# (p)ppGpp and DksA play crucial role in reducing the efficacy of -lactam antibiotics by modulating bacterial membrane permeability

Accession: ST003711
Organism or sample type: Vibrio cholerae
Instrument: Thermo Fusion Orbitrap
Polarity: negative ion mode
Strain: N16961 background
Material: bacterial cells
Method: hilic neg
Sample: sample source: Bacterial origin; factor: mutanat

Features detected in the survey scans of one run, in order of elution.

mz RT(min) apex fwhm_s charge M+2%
787.4717 1.09 4.5e4 7 - -
313.2387 1.09 4.1e4 12 - -
283.2283 1.09 4.0e4 11 - -
91.0219 1.09 3.9e4 5 - -
277.1661 1.09 3.9e4 7 - -
447.1345 1.09 2.6e4 5 - -
467.2439 1.09 2.2e4 20 - -
93.0344 1.09 1.7e4 16 - -
207.1390 1.09 1.6e4 12 - -
224.0281 1.12 4.4e4 9 - -
575.2863 1.12 3.8e4 7 - -
225.0080 1.12 2.8e4 5 - -
225.0252 1.12 2.8e4 11 - -
329.1527 1.12 2.7e4 12 - -
435.2333 1.12 2.6e4 7 - -
574.4231 1.12 2.0e4 7 - -
285.2436 1.12 1.5e4 11 - -
192.0666 1.14 5.7e4 5 - -
185.1547 1.14 3.5e4 7 - -
311.2229 1.14 1.7e4 9 - -
236.1053 1.14 1.4e4 9 - -
112.8959 1.14 1.4e4 14 - -
139.0035 1.14 1.3e4 9 - -
547.2550 1.17 5.3e4 5 - -
225.1497 1.17 4.3e4 7 - -
167.0376 1.17 4.3e4 5 - -
110.9578 1.17 4.2e4 7 - -
158.0610 1.17 3.7e4 11 - -
126.0171 1.17 3.3e4 9 - -
163.0400 1.17 3.0e4 7 - -
149.0094 1.17 2.8e4 12 - -
198.0408 1.17 1.6e4 11 - -
164.0716 1.17 1.2e4 35 - -
505.2082 1.20 5.9e4 7 - -
209.1547 1.20 4.7e4 7 - -
180.0666 1.20 3.9e4 5 - -
567.2357 1.20 2.6e4 7 - -
545.2396 1.20 1.7e4 7 - -
155.1076 1.20 1.5e4 7 - -
369.2203 1.23 3.8e4 7 - -
285.2073 1.23 3.5e4 9 - -
137.9177 1.23 3.3e4 7 - -
146.0246 1.23 3.3e4 7 - -
119.9468 1.23 3.2e4 7 - -
155.0713 1.23 2.4e4 11 - -
317.1607 1.23 2.4e4 7 - -
199.1340 1.23 2.3e4 12 - -
185.0819 1.23 2.2e4 12 - -
136.0403 1.23 2.1e4 11 - -
339.1451 1.23 2.0e4 7 - -
257.8192 1.23 1.9e4 7 - -
71.0137 1.23 1.8e4 7 - -
99.0450 1.23 1.7e4 12 - -
141.0920 1.23 1.3e4 11 - -
331.1405 1.23 1.3e4 7 - -
150.0018 1.23 1.0e4 41 - -
289.1659 1.23 1.0e4 7 - -
746.4981 1.26 4.0e4 7 - -
257.1760 1.26 3.6e4 7 - -
113.0606 1.26 2.6e4 12 - -
201.1132 1.26 1.3e4 7 - -
375.2027 1.26 1.1e4 11 - -
140.9860 1.26 8.0e3 21 - -
139.9754 1.26 6.9e3 21 - -
159.0661 1.26 5.7e3 20 - -
204.0336 1.29 5.9e4 5 - -
99.0086 1.29 5.0e4 7 - -
185.1183 1.29 3.1e4 7 - -
177.0556 1.29 2.9e4 7 - -
786.4700 1.29 2.2e4 7 - -
243.1239 1.29 2.1e4 7 - -
259.1553 1.29 2.0e4 7 - -
199.0976 1.29 2.0e4 9 - -
247.0097 1.29 1.8e4 7 - -
744.4826 1.29 1.6e4 7 - -
257.1396 1.29 1.6e4 9 - -
227.1290 1.29 1.4e4 9 - -
329.1607 1.29 1.4e4 9 - -
127.0763 1.29 1.2e4 9 - -
259.1189 1.29 1.0e4 7 - -
341.1609 1.29 7.6e3 7 - -
277.1559 1.32 5.9e4 5 - -
422.2317 1.32 5.7e4 5 - -
548.2399 1.32 5.2e4 5 - -
313.1196 1.32 5.0e4 7 - -
238.0722 1.32 4.6e4 5 - -
227.0133 1.32 4.5e4 5 - -
468.2372 1.32 4.4e4 5 - -
581.2407 1.32 4.4e4 5 - -
157.0869 1.32 4.3e4 12 - -
78.9187 1.32 3.8e4 9 - -
165.0556 1.32 3.1e4 9 - -
362.2549 1.32 3.0e4 5 - -
524.1954 1.32 2.9e4 7 - -
364.2707 1.32 2.8e4 5 - -
313.1293 1.32 2.7e4 5 - -
122.0327 1.32 2.6e4 12 - -
259.1090 1.32 2.3e4 5 - -
466.2578 1.32 2.1e4 7 - -
784.4538 1.32 2.1e4 7 - -
